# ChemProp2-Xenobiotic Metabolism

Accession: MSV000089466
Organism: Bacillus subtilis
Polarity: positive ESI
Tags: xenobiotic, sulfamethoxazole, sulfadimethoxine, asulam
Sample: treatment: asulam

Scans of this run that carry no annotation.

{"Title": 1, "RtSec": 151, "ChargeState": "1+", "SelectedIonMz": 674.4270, "data": [[74.097,100.0],[147.186,15.6],[177.833,4.3],[183.162,85.4],[185.159,19.8],[196.951,3.9],[207.813,4.2],[384.090,4.8],[404.946,4.3],[522.272,4.7],[593.914,4.5]]}

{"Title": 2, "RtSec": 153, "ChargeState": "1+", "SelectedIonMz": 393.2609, "data": [[57.071,11.5],[70.066,8.1],[74.097,100.0],[86.097,3.5],[138.066,3.9],[151.086,2.5],[183.149,4.7],[206.129,20.3],[219.835,3.3],[219.859,3.1],[234.123,3.3],[274.216,11.6],[292.226,2.5],[331.274,4.0]]}

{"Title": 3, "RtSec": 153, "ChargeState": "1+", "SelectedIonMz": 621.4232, "data": [[74.097,100.0],[147.186,8.7],[183.162,51.0],[185.159,11.2]]}

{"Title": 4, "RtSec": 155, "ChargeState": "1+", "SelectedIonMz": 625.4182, "data": [[74.097,100.0],[75.100,2.4],[147.186,6.1],[183.162,24.6],[185.159,34.4],[223.150,3.1],[223.170,3.8],[260.252,2.4]]}

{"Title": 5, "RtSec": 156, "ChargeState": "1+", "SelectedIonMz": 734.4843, "data": [[74.097,100.0],[75.100,2.2],[147.186,12.2],[183.162,53.2],[184.165,3.8],[185.159,46.7],[294.224,3.8]]}

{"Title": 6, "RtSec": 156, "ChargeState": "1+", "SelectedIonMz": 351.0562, "data": [[74.097,8.8],[75.100,2.9],[91.055,5.4],[136.076,4.0],[202.974,3.7],[218.136,16.2],[220.940,3.8],[221.949,2.9],[272.073,6.2],[298.373,3.0],[303.324,3.6],[315.080,4.5],[333.090,100.0],[351.055,32.5]]}

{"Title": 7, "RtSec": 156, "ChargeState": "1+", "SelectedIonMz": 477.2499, "data": [[57.070,11.1],[74.097,100.0],[130.065,3.4],[165.066,10.9],[259.108,15.8]]}

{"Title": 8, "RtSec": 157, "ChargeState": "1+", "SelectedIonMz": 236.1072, "data": [[71.050,6.8],[91.055,6.4],[117.058,20.0],[120.081,100.0],[130.066,7.0],[132.045,90.6],[166.086,31.2],[180.082,5.9],[193.089,20.5],[208.076,9.9],[208.112,32.0],[218.095,5.3],[221.083,10.0],[236.106,92.1]]}

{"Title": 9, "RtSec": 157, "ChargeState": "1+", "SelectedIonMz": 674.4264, "data": [[74.097,100.0],[115.064,3.7],[142.857,5.1],[147.186,13.4],[183.162,84.7],[185.159,15.1],[225.883,4.6],[313.104,4.1],[671.913,6.3]]}

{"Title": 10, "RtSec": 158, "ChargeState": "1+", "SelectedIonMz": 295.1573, "data": [[113.035,4.9],[120.081,100.0],[130.065,4.3],[222.128,9.1],[250.134,16.1],[267.149,5.2],[278.129,12.4]]}

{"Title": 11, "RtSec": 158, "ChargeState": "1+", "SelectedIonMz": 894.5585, "data": [[74.097,92.4],[120.940,3.2],[147.186,17.5],[183.162,100.0],[185.159,27.6],[292.229,4.5],[294.226,6.9],[303.322,4.5],[330.374,3.7],[401.293,13.7],[403.292,21.3],[405.287,3.5],[469.787,3.4]]}

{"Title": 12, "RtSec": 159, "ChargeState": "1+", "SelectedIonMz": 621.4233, "data": [[74.097,100.0],[147.186,10.1],[183.162,51.0],[185.160,13.0]]}

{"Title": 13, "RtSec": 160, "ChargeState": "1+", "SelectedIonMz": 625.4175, "data": [[70.066,3.8],[74.097,100.0],[147.186,11.0],[183.163,26.7],[185.159,39.3],[186.163,2.8],[221.134,7.1]]}

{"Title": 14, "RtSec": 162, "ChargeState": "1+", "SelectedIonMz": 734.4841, "data": [[74.097,100.0],[75.100,3.0],[147.186,11.4],[183.162,50.3],[184.165,2.9],[185.159,51.5],[186.162,2.0],[221.752,2.7],[221.774,2.9],[294.225,3.8],[403.296,2.5]]}

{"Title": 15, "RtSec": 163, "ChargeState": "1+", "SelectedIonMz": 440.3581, "data": [[57.071,10.2],[59.050,15.1],[74.097,100.0],[117.091,7.5]]}

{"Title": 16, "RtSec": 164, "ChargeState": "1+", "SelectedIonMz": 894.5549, "data": [[68.026,2.6],[74.097,80.6],[147.186,14.6],[183.162,100.0],[185.159,27.5],[219.080,13.6],[292.762,3.0],[294.225,5.9],[401.293,15.6],[403.291,23.3],[432.515,2.8],[608.213,3.1]]}

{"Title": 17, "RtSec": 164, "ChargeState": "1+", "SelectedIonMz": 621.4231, "data": [[74.097,100.0],[147.186,9.4],[183.162,48.7],[185.159,12.6]]}

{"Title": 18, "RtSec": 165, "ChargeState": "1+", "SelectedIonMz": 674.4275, "data": [[65.962,3.8],[74.097,100.0],[74.944,4.1],[89.923,4.3],[147.186,13.4],[183.163,78.4],[185.159,21.3],[292.228,4.9],[495.888,4.4]]}

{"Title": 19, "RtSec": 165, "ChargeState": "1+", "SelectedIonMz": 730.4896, "data": [[74.097,100.0],[147.186,15.1],[183.162,93.8],[185.159,19.8],[292.227,3.7],[294.225,2.7],[401.292,2.3],[403.290,2.1]]}

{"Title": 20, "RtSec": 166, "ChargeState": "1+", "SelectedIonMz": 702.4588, "data": [[74.097,100.0],[147.186,15.0],[169.175,5.7],[183.163,99.9],[185.159,21.0],[251.006,6.0],[576.957,6.3]]}

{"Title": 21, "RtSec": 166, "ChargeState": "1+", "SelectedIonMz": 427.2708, "data": [[57.071,10.9],[74.097,100.0],[209.129,26.0],[223.087,2.0]]}

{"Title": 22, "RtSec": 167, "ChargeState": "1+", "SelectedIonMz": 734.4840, "data": [[74.097,100.0],[75.100,2.6],[147.186,12.1],[183.162,50.4],[184.165,3.6],[185.159,47.8],[220.031,5.0],[294.225,3.6],[403.289,2.2]]}

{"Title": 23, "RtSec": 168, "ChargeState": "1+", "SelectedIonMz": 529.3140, "data": [[74.097,14.9],[86.097,3.2],[130.065,2.8],[146.059,2.6],[183.092,10.5],[184.076,30.6],[188.070,5.8],[229.071,2.9],[229.097,100.0],[257.091,3.1],[342.181,3.5],[439.198,2.2]]}

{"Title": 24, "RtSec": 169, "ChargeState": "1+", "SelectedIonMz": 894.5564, "data": [[74.097,81.0],[122.884,4.7],[147.186,19.0],[183.163,100.0],[184.166,5.4],[185.159,39.8],[292.228,8.4],[294.225,9.6],[303.334,7.4],[401.295,21.4],[403.290,33.5],[405.287,7.9],[666.168,5.9]]}

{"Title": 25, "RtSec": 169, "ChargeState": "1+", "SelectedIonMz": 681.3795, "data": [[55.996,5.5],[74.097,68.5],[96.079,10.6],[132.055,100.0],[134.052,47.5],[139.939,6.6],[158.193,7.3],[183.162,25.9],[185.159,14.1],[205.143,13.4],[243.118,16.8],[352.183,15.0]]}

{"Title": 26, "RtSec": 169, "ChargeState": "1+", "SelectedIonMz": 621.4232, "data": [[74.097,100.0],[147.186,9.9],[183.162,53.3],[185.159,12.9]]}

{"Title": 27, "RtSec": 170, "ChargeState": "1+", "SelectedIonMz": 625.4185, "data": [[74.097,100.0],[75.100,3.4],[78.936,2.0],[115.149,2.2],[147.186,7.7],[183.163,27.5],[184.166,3.5],[185.159,37.4],[218.247,2.5],[261.781,2.4],[303.326,8.1],[361.163,2.6],[604.756,2.8]]}

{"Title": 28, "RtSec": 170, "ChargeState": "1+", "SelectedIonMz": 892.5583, "data": [[74.097,71.3],[147.186,16.8],[183.162,100.0],[185.160,17.1],[247.892,3.0],[292.227,6.7],[401.294,17.8],[403.291,13.9],[442.673,3.3],[473.008,3.3],[490.726,2.8],[599.375,2.8],[599.578,3.0]]}

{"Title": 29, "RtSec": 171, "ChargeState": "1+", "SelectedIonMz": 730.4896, "data": [[74.097,100.0],[147.186,13.1],[183.162,80.9],[185.159,14.7],[292.229,4.0],[294.225,2.6]]}

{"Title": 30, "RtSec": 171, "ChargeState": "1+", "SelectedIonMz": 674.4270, "data": [[52.995,4.1],[74.097,100.0],[147.186,15.7],[159.186,4.3],[183.162,73.8],[185.160,12.2],[253.805,4.6],[260.038,4.3]]}

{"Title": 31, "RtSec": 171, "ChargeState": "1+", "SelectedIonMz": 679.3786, "data": [[59.932,4.5],[74.097,53.9],[96.079,12.6],[132.055,100.0],[134.052,16.5],[174.860,3.9],[183.162,14.8],[185.160,8.4],[205.144,13.3],[241.120,12.6],[350.186,6.8],[352.183,5.5],[364.984,5.6],[538.234,4.4]]}

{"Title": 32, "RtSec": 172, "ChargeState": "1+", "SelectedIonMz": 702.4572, "data": [[74.097,100.0],[147.186,7.8],[183.162,78.7],[185.159,17.7]]}

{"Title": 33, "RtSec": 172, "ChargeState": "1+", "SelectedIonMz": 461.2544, "data": [[57.071,7.7],[74.097,100.0],[132.055,16.4],[134.051,7.9],[224.050,6.1],[243.113,26.1],[289.118,7.0],[453.164,5.2]]}

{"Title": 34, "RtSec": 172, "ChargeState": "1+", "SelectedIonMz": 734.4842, "data": [[74.097,100.0],[75.100,3.1],[147.186,14.5],[148.188,2.2],[183.162,53.3],[184.165,3.1],[185.159,55.1],[294.226,3.6],[403.288,2.5]]}

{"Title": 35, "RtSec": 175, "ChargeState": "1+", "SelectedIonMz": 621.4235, "data": [[74.097,100.0],[147.186,10.4],[183.162,52.6],[185.160,12.1],[218.260,3.4]]}

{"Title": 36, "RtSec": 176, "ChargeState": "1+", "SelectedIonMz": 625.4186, "data": [[74.097,100.0],[75.100,3.8],[147.186,8.0],[183.162,28.5],[185.160,40.5],[186.163,3.2],[398.013,2.4],[513.587,2.4]]}

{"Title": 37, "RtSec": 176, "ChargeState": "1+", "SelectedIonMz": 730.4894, "data": [[74.097,100.0],[147.186,14.9],[183.162,89.4],[185.159,18.9],[292.229,4.3],[401.294,2.2],[403.292,2.2]]}

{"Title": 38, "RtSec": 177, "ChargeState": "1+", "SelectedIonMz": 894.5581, "data": [[74.097,74.5],[79.911,3.5],[147.185,15.2],[183.162,100.0],[185.160,33.0],[292.228,8.4],[294.225,6.1],[301.838,3.8],[303.324,9.5],[401.291,17.0],[403.292,20.1],[587.107,4.0]]}

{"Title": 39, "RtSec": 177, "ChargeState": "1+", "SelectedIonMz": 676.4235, "data": [[74.097,100.0],[80.017,6.5],[147.185,10.2],[167.925,5.1],[183.163,51.2],[185.159,20.3],[238.161,6.0]]}

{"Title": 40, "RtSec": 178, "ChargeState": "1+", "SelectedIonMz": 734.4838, "data": [[74.097,100.0],[75.100,3.4],[147.186,12.3],[183.162,52.0],[184.165,2.6],[185.159,51.6],[221.817,3.4],[294.224,2.9],[403.288,2.9]]}

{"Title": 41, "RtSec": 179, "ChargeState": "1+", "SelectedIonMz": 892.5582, "data": [[71.104,3.1],[74.097,77.9],[100.128,3.1],[147.186,13.0],[183.162,100.0],[185.159,14.5],[219.956,8.2],[292.228,8.8],[303.325,3.8],[329.657,3.1],[345.135,3.9],[401.294,26.8],[403.291,11.1],[429.384,3.2]]}

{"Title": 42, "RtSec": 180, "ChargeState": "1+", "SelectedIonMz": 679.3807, "data": [[74.097,65.0],[132.055,100.0],[134.053,20.7],[147.185,5.8],[183.162,22.8],[185.160,6.5],[205.144,20.5],[208.915,4.7],[219.824,13.8],[220.160,4.6],[241.119,15.7],[350.186,11.2],[352.182,9.1],[398.275,4.7]]}

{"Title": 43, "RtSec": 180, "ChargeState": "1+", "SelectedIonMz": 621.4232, "data": [[74.097,100.0],[147.186,10.5],[183.162,54.3],[185.159,14.7]]}

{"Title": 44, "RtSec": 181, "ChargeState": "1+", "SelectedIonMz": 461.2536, "data": [[50.017,4.7],[57.071,6.7],[74.097,100.0],[127.985,4.8],[132.055,12.5],[294.285,5.2],[303.318,11.0],[303.351,5.7],[320.143,4.6],[352.381,4.7],[436.303,5.6]]}

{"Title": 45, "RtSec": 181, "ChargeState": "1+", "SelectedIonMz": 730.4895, "data": [[74.097,100.0],[147.186,13.8],[183.162,84.6],[185.160,16.9],[292.228,4.2],[294.226,2.2],[401.294,2.5],[403.293,2.1]]}

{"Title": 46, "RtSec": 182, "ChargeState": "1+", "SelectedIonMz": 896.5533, "data": [[74.097,100.0],[91.112,6.1],[122.997,5.2],[147.186,19.3],[183.162,97.9],[185.160,62.5],[292.228,6.0],[294.226,6.6],[303.332,12.2],[344.080,5.6],[401.294,7.9],[403.291,18.3],[405.291,12.1],[407.159,5.6]]}

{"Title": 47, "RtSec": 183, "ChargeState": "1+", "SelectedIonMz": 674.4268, "data": [[55.085,5.1],[71.876,4.4],[74.097,100.0],[147.186,12.1],[183.162,93.2],[185.159,16.6],[204.197,4.7],[221.056,13.7],[231.251,5.2],[305.670,5.7],[407.263,4.9],[408.833,5.2],[636.574,6.2]]}

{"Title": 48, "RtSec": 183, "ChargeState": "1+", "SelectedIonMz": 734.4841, "data": [[74.097,100.0],[147.185,14.4],[183.162,45.9],[184.166,2.7],[185.159,45.0],[218.867,5.3],[294.226,3.3],[405.286,2.5]]}

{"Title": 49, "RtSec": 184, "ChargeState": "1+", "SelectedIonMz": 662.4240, "data": [[69.030,5.4],[70.066,35.1],[126.003,5.6],[151.050,18.6],[163.051,13.7],[219.113,24.4],[222.740,20.6],[229.155,67.1],[236.140,48.3],[237.123,12.1],[264.134,11.1],[326.207,100.0],[353.109,7.2]]}

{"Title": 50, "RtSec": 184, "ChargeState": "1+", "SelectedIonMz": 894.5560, "data": [[66.988,3.2],[74.097,90.5],[77.996,3.3],[147.186,16.2],[183.162,100.0],[184.164,3.3],[185.159,35.0],[221.877,6.8],[221.900,6.6],[292.226,5.4],[294.225,4.6],[401.293,13.5],[403.290,19.0],[713.483,3.3]]}

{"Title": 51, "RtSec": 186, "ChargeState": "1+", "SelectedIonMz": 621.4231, "data": [[74.097,100.0],[147.185,9.3],[183.162,55.2],[185.159,14.3]]}

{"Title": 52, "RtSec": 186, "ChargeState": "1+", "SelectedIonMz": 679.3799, "data": [[74.097,63.1],[96.079,7.9],[132.055,100.0],[134.053,21.7],[147.185,5.0],[183.162,24.8],[185.159,6.5],[205.144,15.7],[218.925,13.8],[218.950,7.3],[241.120,10.8],[243.120,5.7],[303.322,4.8],[350.186,5.3]]}

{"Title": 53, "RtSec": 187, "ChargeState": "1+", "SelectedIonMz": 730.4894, "data": [[74.097,98.1],[147.186,14.1],[183.162,100.0],[185.159,19.3],[292.228,5.4],[294.225,3.1],[401.292,3.0],[403.291,3.0]]}

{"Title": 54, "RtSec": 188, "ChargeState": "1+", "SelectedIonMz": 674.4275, "data": [[74.097,100.0],[147.186,14.1],[149.035,4.7],[183.162,77.2],[185.159,14.5],[219.986,18.7],[234.055,5.6],[261.278,4.9]]}

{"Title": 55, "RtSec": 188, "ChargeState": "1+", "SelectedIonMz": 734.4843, "data": [[74.097,100.0],[75.100,3.3],[147.186,12.7],[183.162,46.3],[184.166,3.9],[185.159,45.9],[186.162,2.1],[294.223,5.1]]}

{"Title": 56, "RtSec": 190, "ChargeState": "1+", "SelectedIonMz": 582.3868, "data": [[70.066,100.0],[74.097,15.0],[229.155,13.3],[281.150,11.5],[326.206,15.3],[449.175,2.8],[555.011,2.6]]}

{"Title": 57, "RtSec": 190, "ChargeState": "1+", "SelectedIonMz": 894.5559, "data": [[74.097,86.2],[107.993,4.2],[121.071,3.9],[147.186,24.8],[183.162,100.0],[185.160,34.4],[221.827,8.1],[221.848,8.7],[292.229,8.6],[294.224,5.3],[401.293,22.7],[403.293,26.5],[405.288,7.2]]}

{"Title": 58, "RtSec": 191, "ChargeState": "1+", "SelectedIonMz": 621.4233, "data": [[74.097,100.0],[147.186,9.3],[183.162,51.0],[185.159,12.8],[217.244,3.2]]}

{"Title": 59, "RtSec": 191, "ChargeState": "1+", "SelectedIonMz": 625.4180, "data": [[74.097,100.0],[75.101,2.2],[145.863,2.2],[147.186,9.2],[183.162,23.0],[185.159,42.3],[303.312,2.9],[303.343,3.3],[593.169,2.1]]}

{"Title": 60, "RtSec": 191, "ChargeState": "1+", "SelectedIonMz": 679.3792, "data": [[74.097,67.2],[96.079,10.2],[132.055,100.0],[134.052,20.6],[147.185,4.2],[183.163,18.9],[205.144,12.7],[207.820,4.7],[219.898,8.0],[219.922,7.0],[241.121,14.5],[243.116,7.5],[350.185,5.1],[352.185,9.3]]}

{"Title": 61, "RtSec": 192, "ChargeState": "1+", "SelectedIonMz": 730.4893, "data": [[74.097,100.0],[147.186,14.7],[183.162,80.2],[185.159,16.5],[292.228,4.3],[403.289,2.0]]}

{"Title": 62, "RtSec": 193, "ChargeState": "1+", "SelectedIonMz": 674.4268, "data": [[74.097,100.0],[89.060,4.7],[147.186,10.3],[183.162,71.2],[185.159,12.7],[235.115,4.2]]}

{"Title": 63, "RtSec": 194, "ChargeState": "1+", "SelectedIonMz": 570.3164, "data": [[52.070,6.1],[70.066,5.6],[74.097,99.4],[96.078,16.0],[132.055,100.0],[134.052,34.0],[183.162,10.9],[205.144,15.9],[295.113,5.8],[306.096,6.1],[327.781,5.7]]}

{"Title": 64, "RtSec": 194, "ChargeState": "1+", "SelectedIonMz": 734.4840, "data": [[74.097,100.0],[75.100,2.6],[147.186,15.1],[183.162,63.0],[184.165,4.6],[185.159,54.3],[217.997,10.8],[294.223,4.7],[303.339,2.2],[403.293,2.1],[405.289,3.5]]}

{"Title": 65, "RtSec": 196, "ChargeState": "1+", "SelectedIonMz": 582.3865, "data": [[70.066,100.0],[74.097,15.8],[156.102,2.0],[229.155,11.3],[281.149,11.7],[326.207,16.0]]}

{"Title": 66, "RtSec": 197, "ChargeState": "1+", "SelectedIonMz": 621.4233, "data": [[74.097,100.0],[147.186,9.9],[183.162,51.7],[185.159,12.5],[217.247,3.3]]}

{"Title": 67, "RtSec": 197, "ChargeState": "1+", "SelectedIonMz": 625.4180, "data": [[66.011,2.6],[74.097,100.0],[114.105,2.6],[147.186,8.1],[163.068,2.5],[183.162,25.8],[185.159,38.6],[513.204,2.6]]}

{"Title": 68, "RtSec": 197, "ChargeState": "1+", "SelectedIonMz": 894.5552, "data": [[74.097,80.4],[88.002,3.5],[147.185,15.2],[183.162,100.0],[185.159,28.7],[221.054,7.0],[221.076,6.1],[292.227,5.4],[305.803,3.5],[401.293,9.9],[403.291,24.9],[405.289,3.5],[599.000,3.3],[726.782,3.2]]}

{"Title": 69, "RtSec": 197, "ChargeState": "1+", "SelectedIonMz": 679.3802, "data": [[74.097,65.5],[96.079,10.4],[132.055,100.0],[134.052,16.5],[147.185,4.4],[183.162,24.5],[205.144,16.1],[218.140,20.6],[241.121,13.2],[243.117,5.3],[303.333,6.7],[350.187,9.1],[352.185,8.7],[442.932,4.3]]}

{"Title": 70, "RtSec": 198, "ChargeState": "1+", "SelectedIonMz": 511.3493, "data": [[57.071,15.0],[70.066,85.6],[74.097,100.0],[75.100,4.6],[142.973,2.7],[172.004,2.8],[182.118,39.0],[183.163,4.9],[210.113,41.4],[229.155,16.0],[250.086,4.5],[279.171,8.3],[307.165,13.9],[455.654,2.8]]}

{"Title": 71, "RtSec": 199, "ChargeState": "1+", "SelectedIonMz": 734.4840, "data": [[74.097,100.0],[147.186,9.9],[183.162,46.4],[184.165,2.1],[185.159,41.6],[294.224,4.1],[303.339,4.1],[403.288,2.5]]}

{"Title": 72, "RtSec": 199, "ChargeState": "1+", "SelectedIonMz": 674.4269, "data": [[74.097,100.0],[122.868,5.7],[147.186,9.7],[183.162,72.6],[185.159,16.3],[203.966,5.0],[224.147,9.5],[224.169,6.2]]}

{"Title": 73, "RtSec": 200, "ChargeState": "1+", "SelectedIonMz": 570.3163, "data": [[74.097,73.0],[96.079,12.0],[132.055,100.0],[134.052,23.7],[139.965,5.3],[183.164,8.8],[205.144,9.1],[241.119,4.9],[295.995,5.0],[363.062,5.7],[465.542,5.8],[492.109,5.2]]}

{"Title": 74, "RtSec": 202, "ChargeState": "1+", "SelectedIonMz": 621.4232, "data": [[74.097,100.0],[147.186,10.8],[183.162,53.2],[185.159,12.6],[217.919,2.4]]}

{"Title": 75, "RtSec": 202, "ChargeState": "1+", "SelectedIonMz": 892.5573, "data": [[74.097,78.6],[113.899,3.9],[147.186,19.0],[183.162,100.0],[185.159,12.6],[342.820,3.7],[400.080,4.1],[401.296,27.1],[403.289,14.3],[568.505,4.2],[726.753,4.2]]}

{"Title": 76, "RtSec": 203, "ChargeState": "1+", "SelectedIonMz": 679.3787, "data": [[74.097,59.9],[89.993,4.3],[96.079,12.3],[132.055,100.0],[134.052,15.6],[183.162,21.9],[205.144,15.2],[221.059,13.7],[241.121,15.8],[243.118,9.5],[309.012,5.1],[352.185,7.0],[358.366,4.0]]}

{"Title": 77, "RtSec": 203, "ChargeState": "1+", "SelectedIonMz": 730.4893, "data": [[74.097,100.0],[147.186,13.1],[183.162,81.3],[185.159,15.6],[292.228,3.7],[294.225,2.4],[401.294,2.2],[403.290,2.2]]}

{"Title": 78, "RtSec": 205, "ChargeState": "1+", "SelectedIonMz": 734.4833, "data": [[74.097,100.0],[75.100,3.0],[147.186,13.1],[183.162,49.2],[185.159,49.6],[294.224,4.1]]}

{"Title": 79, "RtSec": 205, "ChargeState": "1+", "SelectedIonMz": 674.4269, "data": [[65.908,4.9],[74.097,100.0],[147.186,15.7],[183.163,85.1],[185.159,18.5],[443.248,6.9],[596.358,6.1],[597.006,5.6]]}

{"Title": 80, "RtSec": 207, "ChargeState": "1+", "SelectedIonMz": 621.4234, "data": [[74.097,100.0],[147.186,8.9],[183.162,50.8],[185.159,12.1],[218.138,3.3]]}

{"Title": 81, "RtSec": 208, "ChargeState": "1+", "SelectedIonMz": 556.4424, "data": [[57.071,8.2],[59.050,17.2],[74.097,100.0],[117.091,6.3],[217.247,13.3],[303.325,4.5]]}

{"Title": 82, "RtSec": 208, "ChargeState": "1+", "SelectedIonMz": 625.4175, "data": [[56.926,2.1],[72.985,2.4],[74.097,100.0],[121.005,2.2],[147.186,8.0],[183.162,22.5],[185.159,32.1],[218.744,12.3],[303.327,4.4],[614.586,2.9]]}

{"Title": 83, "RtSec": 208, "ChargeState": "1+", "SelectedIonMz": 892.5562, "data": [[74.097,63.3],[137.175,3.7],[147.185,16.3],[183.162,100.0],[185.159,13.8],[292.228,9.7],[359.383,5.6],[401.293,17.0],[403.290,13.4],[467.715,4.0],[492.027,3.9]]}

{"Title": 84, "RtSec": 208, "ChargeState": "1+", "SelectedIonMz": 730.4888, "data": [[74.097,100.0],[147.186,14.8],[183.162,93.9],[185.159,19.3],[292.228,4.6],[294.225,2.7],[401.292,2.4]]}

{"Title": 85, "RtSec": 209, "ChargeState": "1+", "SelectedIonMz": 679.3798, "data": [[74.097,69.6],[96.079,6.1],[132.055,100.0],[134.053,25.7],[147.186,5.3],[183.162,28.3],[185.160,6.6],[205.144,19.0],[241.121,16.4],[243.119,5.2],[303.329,7.2],[350.186,10.6],[352.185,10.1],[432.766,4.9]]}

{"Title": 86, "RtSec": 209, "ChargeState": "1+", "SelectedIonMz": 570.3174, "data": [[74.097,72.0],[96.079,12.0],[132.055,100.0],[134.052,28.6],[183.162,14.9],[205.144,9.2],[241.120,6.9]]}

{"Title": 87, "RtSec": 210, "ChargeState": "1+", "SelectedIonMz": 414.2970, "data": [[57.071,12.6],[70.066,7.3],[74.097,100.0],[118.924,3.3],[302.188,5.8],[303.320,6.9]]}

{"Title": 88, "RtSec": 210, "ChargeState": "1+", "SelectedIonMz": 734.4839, "data": [[74.097,100.0],[75.100,3.5],[147.186,13.9],[183.162,51.4],[184.166,2.4],[185.159,47.4],[294.227,3.6],[403.291,2.1],[405.290,3.0]]}

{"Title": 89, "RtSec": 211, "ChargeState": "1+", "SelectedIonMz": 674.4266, "data": [[74.097,100.0],[101.129,4.8],[147.186,11.8],[183.162,64.7],[185.160,10.6],[230.893,4.6]]}

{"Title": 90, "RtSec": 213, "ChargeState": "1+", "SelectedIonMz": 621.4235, "data": [[70.066,3.0],[74.097,100.0],[147.186,9.4],[183.162,49.4],[185.159,12.8]]}

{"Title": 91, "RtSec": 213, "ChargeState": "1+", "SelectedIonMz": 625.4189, "data": [[70.066,2.3],[74.097,100.0],[147.186,8.9],[178.837,2.3],[183.162,21.7],[185.160,34.4],[357.040,2.4]]}
